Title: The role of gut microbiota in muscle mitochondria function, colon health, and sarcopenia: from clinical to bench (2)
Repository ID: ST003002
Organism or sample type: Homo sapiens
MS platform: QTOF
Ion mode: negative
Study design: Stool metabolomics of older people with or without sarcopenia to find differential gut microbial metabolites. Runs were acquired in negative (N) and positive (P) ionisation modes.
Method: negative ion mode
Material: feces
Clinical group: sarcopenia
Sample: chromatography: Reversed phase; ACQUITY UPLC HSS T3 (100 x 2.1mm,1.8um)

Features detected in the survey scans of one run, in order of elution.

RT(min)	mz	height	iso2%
1.35	157.061	5.2e2	-
1.35	97.960	4.2e2	-
1.36	177.845	8.7e2	-
1.37	167.909	3.6e2	-
1.39	115.004	3.2e2	-
1.40	184.885	4.2e2	-
1.41	227.904	5.6e2	-
1.41	127.871	1.1e3	-
1.41	59.015	3.1e2	-
1.41	149.918	2.7e2	-
1.42	114.056	6.3e2	-
1.43	98.957	1.8e3	-
1.43	151.887	3.6e2	-
1.43	193.815	3.2e2	-
1.44	125.874	1.7e3	-
1.44	125.036	1.4e3	-
1.44	144.066	6.7e2	-
1.44	158.847	3.9e2	-
1.44	155.036	3.5e2	-
1.44	373.172	3.4e2	-
1.45	215.140	1.6e3	-
1.45	135.031	1.2e3	-
1.45	115.040	1.1e3	-
1.45	145.051	8.2e2	-
1.45	287.055	5.7e2	-
1.46	375.944	3.3e2	-
1.46	157.863	3.2e2	-
1.47	196.048	1.4e3	-
1.47	201.835	3.8e2	-
1.47	185.876	2.6e2	-
1.48	180.053	1.4e3	-
1.48	211.072	6.2e2	-
1.48	124.891	3.6e2	-
1.48	297.048	3.1e2	-
1.49	495.169	9.3e2	-
1.49	269.914	6.9e2	-
1.49	222.830	6.5e2	-
1.50	176.837	1.1e3	-
1.50	255.135	7.1e2	-
1.50	216.083	4.5e2	-
1.50	153.042	4.4e2	-
1.50	181.839	3.4e2	-
1.51	468.149	5.7e2	-
1.51	150.042	3.6e2	-
1.51	214.880	2.7e2	-
1.51	302.066	5.7e2	-
1.52	209.949	6.4e2	-
1.53	157.061	7.3e2	-
1.53	277.904	4.2e2	-
1.53	129.056	3.3e2	-
1.54	239.932	8.8e2	-
1.54	275.907	6.3e2	-
1.54	202.860	5.5e2	-
1.54	241.927	4.5e2	-
1.55	253.860	9.8e2	-
1.55	200.863	9.1e2	-
1.55	255.858	5.6e2	-
1.55	195.933	4.1e2	-
1.55	384.934	3.9e2	-
1.55	156.067	3.3e2	-
1.56	251.863	1.1e3	-
1.56	271.938	4.3e2	-
1.56	263.976	4.3e2	-
1.56	219.881	3.7e2	-
1.56	182.897	3.4e2	-
1.56	182.046	9.7e2	-
1.56	159.066	7.4e2	-
1.56	188.093	5.1e2	-
1.56	201.025	4.0e2	-
1.57	138.056	4.1e2	-
1.58	257.078	5.6e2	-
1.58	108.045	2.7e2	-
1.60	217.119	8.5e2	-
1.60	197.032	7.9e2	-
1.60	192.958	4.9e2	-
1.60	186.883	3.1e2	-
1.61	170.884	6.5e2	-
1.62	197.903	4.4e2	-
1.62	137.024	3.1e2	-
1.63	155.035	7.0e2	-
1.63	232.975	3.9e2	-
1.63	186.856	3.7e2	-
1.63	139.873	3.5e2	-
1.64	179.841	8.8e2	-
1.64	210.900	4.2e2	-
1.64	181.838	3.3e2	-
1.65	189.957	1.4e3	-
1.65	223.847	6.3e2	-
1.65	183.030	5.2e2	-
1.65	335.064	4.7e2	-
1.65	222.952	5.2e2	-
1.65	226.035	4.3e2	-
1.66	130.943	6.2e2	-
1.66	244.130	5.8e2	-
1.66	124.891	3.5e2	-
1.66	121.923	3.0e2	-
1.67	254.067	7.1e2	-
1.67	258.146	6.1e2	-
1.67	198.907	2.9e2	-
1.68	559.070	3.3e2	-
1.68	185.876	3.1e2	-
1.69	144.066	8.5e2	-
1.69	224.827	5.6e2	-
1.70	134.047	6.2e2	-
1.70	201.124	1.2e3	-
1.70	178.834	9.2e2	-
1.70	113.025	8.2e2	-
1.70	390.955	3.9e2	-
1.70	229.003	3.0e2	-
1.71	255.899	1.8e3	-
1.71	295.870	6.8e2	-
1.71	302.065	5.0e2	-
1.71	189.858	3.9e2	-
1.71	393.893	3.8e2	-
1.72	291.876	1.8e3	-
1.72	293.873	1.5e3	-
1.72	69.035	8.0e2	-
1.72	387.140	4.4e2	-
1.72	153.017	4.3e2	-
1.72	180.831	3.1e2	-
1.72	139.888	2.8e2	-
1.72	183.879	2.7e2	-
1.73	257.897	1.4e3	-
1.73	88.041	5.0e2	-
1.73	257.077	3.8e2	-
1.74	187.109	1.3e3	-
1.74	352.032	5.7e2	-
1.74	231.977	5.1e2	-
1.74	145.862	4.4e2	-
1.74	193.816	2.6e2	-
1.75	250.983	5.1e2	-
1.75	493.168	3.3e2	-
1.75	103.920	8.6e2	-
1.75	140.035	3.9e2	-
1.75	201.835	3.6e2	-
1.75	214.880	3.5e2	-
1.76	122.894	1.2e3	-
1.76	231.135	9.1e2	-
1.76	167.882	2.9e2	-
1.77	316.151	3.7e2	-
1.77	59.015	3.1e2	-
1.80	415.027	1.2e3	-
1.80	115.040	4.0e2	-
1.80	123.902	3.8e2	-
1.80	149.918	3.2e2	-
1.80	103.055	1.1e3	-
1.80	284.021	1.0e3	-
1.80	254.975	9.6e2	-
1.80	222.030	8.7e2	-
1.80	324.913	7.9e2	-
1.80	351.132	6.6e2	-
1.80	288.936	5.9e2	-
1.80	279.019	5.4e2	-
1.80	374.968	4.2e2	-
1.80	366.998	3.9e2	-
1.80	579.145	3.7e2	-
1.80	520.187	3.7e2	-
1.80	384.076	3.1e2	-
1.80	360.005	3.1e2	-
1.80	328.009	3.0e2	-
1.80	360.177	2.6e2	-
1.81	143.071	1.2e3	-
1.81	480.029	8.7e2	-
1.81	249.049	7.7e2	-
1.81	326.910	6.6e2	-
1.81	246.075	6.3e2	-
1.81	322.060	4.8e2	-
1.81	530.127	4.6e2	-
1.81	300.991	4.5e2	-
1.81	472.056	4.2e2	-
1.81	316.963	3.6e2	-
1.81	388.008	3.4e2	-
1.81	427.117	2.8e2	-
1.82	202.072	4.5e2	-
1.82	325.034	4.2e2	-
1.82	293.114	3.9e2	-
1.82	290.933	3.9e2	-
1.83	337.024	4.8e2	-
1.83	215.050	4.3e2	-
1.83	330.166	4.2e2	-
1.83	288.155	3.6e2	-
1.85	166.865	2.4e2	-
1.85	225.087	5.7e2	-
1.85	406.161	5.2e2	-
1.85	175.062	4.2e2	-
1.86	304.078	1.8e3	-
1.86	414.035	4.9e2	-
1.86	108.021	4.0e2	-
1.87	173.082	8.9e2	-
1.87	389.992	6.7e2	-
1.87	392.966	6.4e2	-
1.87	383.990	4.4e2	-
1.88	301.104	1.8e3	-
1.88	117.056	1.3e3	-
1.88	405.919	7.8e2	-
1.88	316.151	4.9e2	-
1.88	239.905	3.4e2	-
1.89	241.920	4.9e2	-
1.90	259.129	1.6e3	-
1.90	302.172	6.3e2	-
